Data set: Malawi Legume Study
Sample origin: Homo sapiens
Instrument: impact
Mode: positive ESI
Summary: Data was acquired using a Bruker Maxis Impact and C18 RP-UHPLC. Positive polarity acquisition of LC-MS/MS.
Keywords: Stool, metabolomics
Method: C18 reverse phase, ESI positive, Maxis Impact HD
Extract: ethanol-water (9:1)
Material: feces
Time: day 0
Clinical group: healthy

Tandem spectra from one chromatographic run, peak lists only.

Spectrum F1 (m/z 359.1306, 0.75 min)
{"peak_list": {"83.084": 100, "136.933": 4, "138.054": 5, "163.073": 12, "174.999": 5, "180.069": 15, "188.956": 4, "188.988": 7, "190.043": 5, "190.941": 4, "331.174": 7, "337.074": 6, "337.692": 5, "338.061": 7}}

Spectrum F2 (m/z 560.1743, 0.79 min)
{"peak_list": {"83.086": 13, "122.094": 21, "170.974": 3, "197.098": 6, "199.086": 4, "202.050": 100, "203.051": 5, "204.048": 3, "220.062": 37, "254.956": 4, "306.035": 3, "346.076": 3, "381.112": 28, "382.111": 7}}

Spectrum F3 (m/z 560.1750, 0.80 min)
{"peak_list": {"83.084": 5, "119.972": 7, "122.093": 24, "197.096": 6, "198.095": 3, "202.052": 100, "203.052": 5, "220.062": 34, "221.065": 8, "346.073": 6, "351.022": 4, "381.114": 30, "382.123": 3, "383.106": 3}}

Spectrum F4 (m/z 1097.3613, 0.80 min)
{"peak_list": {"122.095": 6, "197.096": 10, "202.051": 100, "220.063": 20, "376.156": 5, "381.112": 94, "382.120": 13, "383.111": 9, "560.173": 68, "561.176": 12, "562.174": 10, "739.242": 20, "740.240": 6, "741.226": 5}}

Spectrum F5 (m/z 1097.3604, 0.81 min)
{"peak_list": {"197.098": 11, "202.052": 100, "203.055": 5, "204.049": 3, "220.063": 16, "301.161": 4, "381.113": 81, "382.116": 15, "383.113": 6, "560.173": 67, "561.173": 12, "562.170": 7, "739.233": 21, "740.245": 4}}

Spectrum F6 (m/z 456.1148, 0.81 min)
{"peak_list": {"98.986": 19, "152.966": 19, "153.947": 14, "170.975": 17, "171.959": 13, "186.949": 16, "188.986": 36, "250.932": 12, "251.203": 12, "268.945": 23, "284.919": 14, "351.024": 21, "433.099": 100, "434.103": 15}}

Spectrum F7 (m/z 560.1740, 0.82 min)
{"peak_list": {"83.085": 8, "84.089": 3, "122.093": 18, "197.094": 5, "199.093": 4, "202.051": 100, "203.055": 8, "204.049": 4, "220.063": 21, "301.157": 3, "346.066": 5, "347.058": 3, "381.113": 28, "382.114": 8}}

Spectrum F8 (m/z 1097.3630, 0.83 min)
{"peak_list": {"122.096": 7, "197.096": 8, "202.050": 100, "204.044": 9, "220.063": 17, "381.114": 77, "382.115": 14, "383.107": 8, "560.175": 81, "561.183": 24, "562.169": 8, "739.235": 22, "740.238": 15, "741.224": 5}}

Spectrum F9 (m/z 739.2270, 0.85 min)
{"peak_list": {"122.093": 18, "202.051": 100, "203.052": 11, "204.037": 9, "220.058": 16, "301.149": 6, "381.115": 66, "382.116": 13, "383.116": 17, "455.065": 6, "512.068": 7, "557.690": 6, "559.129": 14, "560.181": 25}}

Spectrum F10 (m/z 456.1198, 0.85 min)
{"peak_list": {"83.085": 16, "135.939": 21, "152.967": 15, "153.947": 15, "170.977": 50, "171.961": 28, "180.009": 21, "188.987": 24, "272.055": 19, "286.148": 15, "286.941": 18, "290.052": 16, "393.048": 22, "433.100": 100}}

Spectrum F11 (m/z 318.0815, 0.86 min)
{"peak_list": {"135.938": 16, "149.062": 20, "150.061": 13, "153.950": 16, "170.025": 13, "171.962": 12, "172.041": 26, "188.037": 10, "254.037": 14, "272.047": 96, "290.057": 24, "295.066": 100, "311.031": 16, "313.076": 19}}

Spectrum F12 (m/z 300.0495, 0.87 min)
{"peak_list": {"83.085": 12, "135.937": 22, "153.949": 14, "171.960": 10, "189.967": 13, "236.029": 22, "254.035": 18, "272.046": 100, "273.050": 18, "274.055": 9, "277.050": 13, "290.058": 62, "295.063": 72, "296.069": 12}}

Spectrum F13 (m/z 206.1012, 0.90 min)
{"peak_list": {"117.059": 4, "118.064": 12, "130.066": 3, "132.080": 8, "142.063": 4, "143.077": 7, "144.082": 17, "146.059": 45, "147.066": 5, "159.092": 17, "160.096": 2, "170.057": 10, "188.071": 100, "189.072": 12}}

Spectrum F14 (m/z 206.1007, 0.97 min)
{"peak_list": {"118.065": 10, "132.083": 3, "142.063": 5, "143.072": 4, "144.080": 11, "146.060": 49, "147.063": 3, "159.091": 8, "170.060": 12, "188.072": 100, "189.078": 6}}

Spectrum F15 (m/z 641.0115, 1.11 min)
{"peak_list": {"149.057": 26, "208.970": 29, "224.987": 21, "267.933": 21, "396.486": 21, "435.927": 21, "478.094": 22, "500.471": 25, "507.569": 19, "530.971": 22, "557.991": 21, "603.099": 21, "605.501": 21, "641.014": 100}}

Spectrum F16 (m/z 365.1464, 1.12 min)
{"peak_list": {"126.133": 50, "139.082": 50, "202.083": 53, "204.094": 42, "252.887": 45, "282.858": 55, "295.892": 55, "311.026": 66, "321.162": 95, "329.938": 100, "339.220": 63, "340.895": 58, "345.997": 53, "363.177": 71}}

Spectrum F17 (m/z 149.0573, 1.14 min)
{"peak_list": {"82.064": 5, "105.029": 12, "106.028": 5, "130.084": 4, "132.004": 5, "149.059": 100}}

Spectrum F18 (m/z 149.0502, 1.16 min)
{"peak_list": {"85.062": 11, "88.074": 13, "105.032": 100, "107.016": 11, "117.031": 24, "122.009": 11, "132.004": 19, "146.020": 13}}

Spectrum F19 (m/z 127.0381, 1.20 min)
{"peak_list": {"84.958": 27, "127.039": 100}}

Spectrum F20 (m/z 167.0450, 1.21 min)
{"peak_list": {"84.959": 100, "95.087": 8, "102.965": 7, "112.026": 7, "120.079": 9, "120.978": 10, "125.104": 10, "125.982": 12, "138.996": 7, "143.994": 7, "148.076": 10, "149.076": 8, "152.950": 12, "162.006": 25}}

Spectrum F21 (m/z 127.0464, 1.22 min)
{"peak_list": {"84.958": 100, "85.027": 29, "95.971": 15, "101.028": 32, "102.969": 59, "120.983": 19, "121.970": 16}}

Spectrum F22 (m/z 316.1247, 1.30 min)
{"peak_list": {"95.047": 4, "105.030": 15, "112.991": 7, "127.006": 5, "140.065": 5, "149.028": 6, "149.058": 100, "150.063": 31, "205.030": 4, "208.108": 4, "212.925": 5, "217.067": 5, "219.923": 7, "285.061": 6}}

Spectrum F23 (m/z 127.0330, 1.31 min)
{"peak_list": {"82.060": 71, "84.957": 100, "84.979": 63, "86.961": 56, "109.015": 66, "117.878": 76}}

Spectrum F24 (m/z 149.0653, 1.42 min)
{"peak_list": {"105.032": 100, "105.958": 76, "106.038": 57, "113.015": 62, "122.018": 65, "130.090": 73, "132.002": 92, "145.016": 84}}

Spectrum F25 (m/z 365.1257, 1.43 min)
{"peak_list": {"196.077": 69, "222.063": 100, "230.079": 71, "236.080": 91, "242.028": 83, "263.088": 91, "285.066": 66, "323.106": 66, "327.846": 80, "335.041": 71, "337.202": 66, "337.231": 71, "339.179": 74, "347.176": 77}}

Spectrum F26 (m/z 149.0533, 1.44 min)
{"peak_list": {"99.001": 22, "105.034": 100, "106.975": 27, "119.060": 15, "122.016": 45, "126.033": 19, "126.972": 28, "132.004": 15}}

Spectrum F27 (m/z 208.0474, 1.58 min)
{"peak_list": {"125.984": 3, "134.060": 6, "140.976": 2, "161.067": 2, "162.055": 100, "163.058": 8, "190.050": 20}}

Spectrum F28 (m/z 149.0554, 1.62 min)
{"peak_list": {"78.996": 5, "98.998": 5, "105.033": 17, "105.962": 4, "106.043": 5, "114.020": 6, "122.016": 5, "130.015": 5, "130.089": 5, "131.999": 11, "133.954": 5, "146.028": 6, "149.059": 100}}

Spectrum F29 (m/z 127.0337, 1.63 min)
{"peak_list": {"79.016": 22, "82.064": 20, "84.959": 100, "99.040": 11, "115.029": 27}}

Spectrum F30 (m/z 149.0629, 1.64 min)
{"peak_list": {"99.002": 11, "100.001": 13, "105.035": 39, "107.024": 11, "110.972": 6, "117.034": 7, "132.005": 9, "149.059": 100}}

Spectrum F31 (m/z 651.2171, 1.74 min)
{"peak_list": {"83.019": 6, "116.078": 11, "177.056": 5, "337.104": 100, "338.106": 37, "340.916": 5, "351.955": 6, "390.960": 5, "456.176": 6, "506.801": 7, "524.838": 6, "534.006": 5, "549.914": 7, "622.000": 5}}

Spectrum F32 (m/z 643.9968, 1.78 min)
{"peak_list": {"220.949": 34, "233.143": 30, "338.999": 35, "375.030": 32, "388.921": 56, "442.948": 31, "521.131": 41, "547.738": 40, "598.993": 38, "602.038": 100, "640.997": 46, "641.198": 31, "641.480": 31, "641.507": 40}}

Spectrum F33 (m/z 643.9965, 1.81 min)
{"peak_list": {"233.031": 40, "248.911": 41, "274.129": 71, "290.935": 62, "354.863": 47, "397.875": 41, "472.773": 40, "554.068": 44, "562.020": 40, "582.005": 56, "603.031": 62, "622.032": 47, "641.018": 100, "641.510": 82}}

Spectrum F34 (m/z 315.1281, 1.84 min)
{"peak_list": {"105.035": 11, "106.036": 5, "116.072": 3, "149.060": 100, "150.061": 15, "169.925": 4, "173.128": 4, "185.083": 3, "199.133": 4, "237.045": 4, "249.902": 4, "273.057": 4, "288.005": 5, "296.079": 4}}

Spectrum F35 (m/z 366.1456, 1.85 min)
{"peak_list": {"118.086": 50, "137.058": 62, "144.067": 82, "159.125": 55, "171.148": 67, "269.935": 100, "335.202": 52, "339.207": 55, "339.230": 75, "341.226": 62, "342.019": 52, "343.985": 60, "350.121": 67, "361.242": 52}}

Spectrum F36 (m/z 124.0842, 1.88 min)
{"peak_list": {"84.958": 10, "109.945": 6, "124.086": 100}}

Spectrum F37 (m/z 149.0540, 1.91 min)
{"peak_list": {"77.037": 30, "98.974": 22, "105.035": 100, "105.069": 36, "106.036": 39, "130.006": 29, "138.034": 49}}

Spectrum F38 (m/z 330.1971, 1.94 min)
{"peak_list": {"142.997": 10, "149.060": 100, "155.995": 8, "160.049": 8, "165.016": 9, "208.126": 9, "211.126": 10, "214.854": 10, "241.052": 9, "263.902": 11, "273.182": 9, "294.118": 7, "297.112": 8, "304.114": 10}}

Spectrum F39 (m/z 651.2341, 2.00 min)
{"peak_list": {"178.979": 12, "220.942": 8, "279.275": 10, "337.105": 100, "338.113": 20, "398.434": 8, "425.902": 11, "434.938": 8, "436.059": 19, "502.962": 8, "511.104": 8, "559.635": 8, "587.652": 9, "591.375": 15}}

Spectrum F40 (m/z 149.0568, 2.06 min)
{"peak_list": {"105.035": 4, "116.006": 4, "121.013": 7, "122.018": 3, "130.085": 7, "132.004": 13, "143.933": 5, "149.060": 100}}

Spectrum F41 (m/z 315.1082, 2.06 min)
{"peak_list": {"81.035": 4, "105.033": 20, "149.060": 100, "150.061": 17, "193.119": 6, "215.028": 4, "218.989": 5, "240.945": 5, "250.947": 7, "272.998": 4, "291.025": 4, "292.871": 4, "298.777": 4, "313.132": 5}}

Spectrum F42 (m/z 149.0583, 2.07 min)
{"peak_list": {"80.992": 7, "88.951": 6, "97.011": 7, "105.033": 30, "106.036": 11, "131.931": 6, "132.006": 7, "133.064": 10, "149.059": 100}}

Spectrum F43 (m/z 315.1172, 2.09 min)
{"peak_list": {"105.036": 11, "149.033": 10, "149.060": 100, "150.035": 4, "150.065": 15, "202.011": 3, "216.135": 4, "219.096": 4, "230.939": 4, "248.025": 3, "249.072": 4, "263.229": 3, "282.843": 5, "294.917": 3}}

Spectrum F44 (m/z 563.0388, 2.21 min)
{"peak_list": {"132.076": 7, "174.059": 7, "215.017": 7, "224.026": 7, "231.995": 8, "291.098": 6, "293.014": 100, "294.017": 14, "295.010": 10, "363.014": 11, "413.208": 6, "470.510": 7, "473.521": 6, "513.496": 7}}

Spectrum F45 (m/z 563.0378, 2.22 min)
{"peak_list": {"166.062": 9, "181.942": 9, "271.026": 10, "293.015": 100, "293.744": 9, "294.012": 15, "295.011": 19, "345.058": 10, "417.985": 9, "442.016": 10, "472.970": 10, "476.399": 9, "507.011": 10, "521.494": 9}}

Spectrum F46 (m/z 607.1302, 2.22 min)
{"peak_list": {"77.041": 9, "140.020": 9, "300.017": 9, "313.098": 9, "337.104": 100, "338.101": 12, "345.008": 8, "367.074": 8, "412.979": 9, "510.034": 9, "521.763": 8, "528.485": 8, "547.824": 11, "588.296": 9}}

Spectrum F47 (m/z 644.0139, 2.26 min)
{"peak_list": {"173.033": 4, "305.975": 3, "333.160": 3, "348.083": 3, "455.417": 3, "503.982": 3, "509.124": 3, "515.581": 3, "520.886": 3, "561.545": 3, "602.016": 6, "640.999": 11, "641.296": 3, "644.008": 100}}

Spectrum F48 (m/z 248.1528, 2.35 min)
{"peak_list": {"112.112": 16, "124.088": 9, "129.136": 9, "155.062": 7, "155.116": 22, "181.065": 9, "196.122": 6, "203.102": 7, "205.013": 6, "225.090": 100, "227.141": 7, "229.205": 30, "237.917": 6, "248.152": 96}}

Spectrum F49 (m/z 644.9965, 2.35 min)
{"peak_list": {"256.882": 67, "302.178": 77, "325.401": 100, "336.113": 77, "390.102": 82, "486.238": 82, "495.296": 87, "528.747": 72, "540.912": 69, "546.126": 90, "580.856": 82, "582.004": 74, "633.390": 72, "639.614": 69}}

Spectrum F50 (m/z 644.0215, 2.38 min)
{"peak_list": {"115.038": 28, "125.031": 34, "259.793": 48, "329.105": 31, "363.446": 33, "433.898": 34, "442.485": 34, "499.129": 35, "512.969": 39, "514.046": 32, "543.447": 34, "579.122": 32, "602.008": 33, "641.008": 100}}

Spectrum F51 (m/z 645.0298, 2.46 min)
{"peak_list": {"179.002": 69, "248.840": 80, "270.734": 97, "272.975": 77, "322.718": 80, "337.110": 91, "373.979": 94, "482.688": 94, "513.617": 80, "544.080": 80, "572.134": 83, "572.478": 83, "579.851": 91, "642.977": 100}}

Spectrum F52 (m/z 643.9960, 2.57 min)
{"peak_list": {"120.077": 64, "147.042": 71, "349.040": 73, "354.897": 64, "402.834": 64, "506.758": 80, "517.545": 76, "524.020": 100, "532.612": 84, "548.002": 87, "574.820": 67, "589.320": 84, "596.045": 64, "602.027": 98}}

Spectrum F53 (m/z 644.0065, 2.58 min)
{"peak_list": {"103.095": 8, "215.008": 10, "262.954": 8, "416.952": 8, "419.095": 8, "434.325": 10, "455.770": 10, "564.108": 9, "586.129": 8, "586.885": 8, "623.034": 16, "640.438": 9, "641.002": 11, "644.011": 100}}

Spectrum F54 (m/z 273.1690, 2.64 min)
{"peak_list": {"165.041": 8, "165.862": 6, "194.908": 12, "199.035": 10, "201.049": 8, "204.070": 7, "229.082": 9, "231.060": 12, "245.105": 8, "248.073": 9, "251.023": 7, "268.030": 9, "268.986": 8, "273.167": 100}}

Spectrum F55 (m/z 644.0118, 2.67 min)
{"peak_list": {"147.080": 8, "229.917": 13, "316.011": 8, "361.934": 7, "383.035": 9, "406.128": 12, "524.150": 7, "551.174": 7, "561.005": 9, "566.371": 7, "582.968": 7, "583.401": 7, "641.016": 8, "644.013": 100}}

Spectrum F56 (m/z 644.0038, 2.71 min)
{"peak_list": {"283.064": 7, "354.911": 7, "409.989": 9, "418.096": 7, "435.066": 9, "510.007": 15, "511.955": 8, "535.978": 7, "541.024": 9, "541.922": 9, "560.473": 9, "597.985": 9, "641.005": 11, "644.012": 100}}

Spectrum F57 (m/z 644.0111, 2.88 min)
{"peak_list": {"125.034": 8, "210.114": 8, "226.131": 8, "266.080": 9, "411.067": 7, "461.989": 9, "483.195": 8, "508.359": 7, "544.041": 7, "602.014": 7, "603.045": 7, "636.955": 8, "640.992": 15, "644.012": 100}}

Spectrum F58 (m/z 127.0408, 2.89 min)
{"peak_list": {"84.961": 27, "102.969": 8, "120.980": 6, "127.038": 100}}

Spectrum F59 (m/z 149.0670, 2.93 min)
{"peak_list": {"85.029": 26, "105.033": 100, "130.006": 22, "144.028": 23}}

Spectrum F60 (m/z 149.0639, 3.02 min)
{"peak_list": {"98.015": 46, "105.031": 100, "122.024": 53, "127.043": 53, "145.008": 31}}
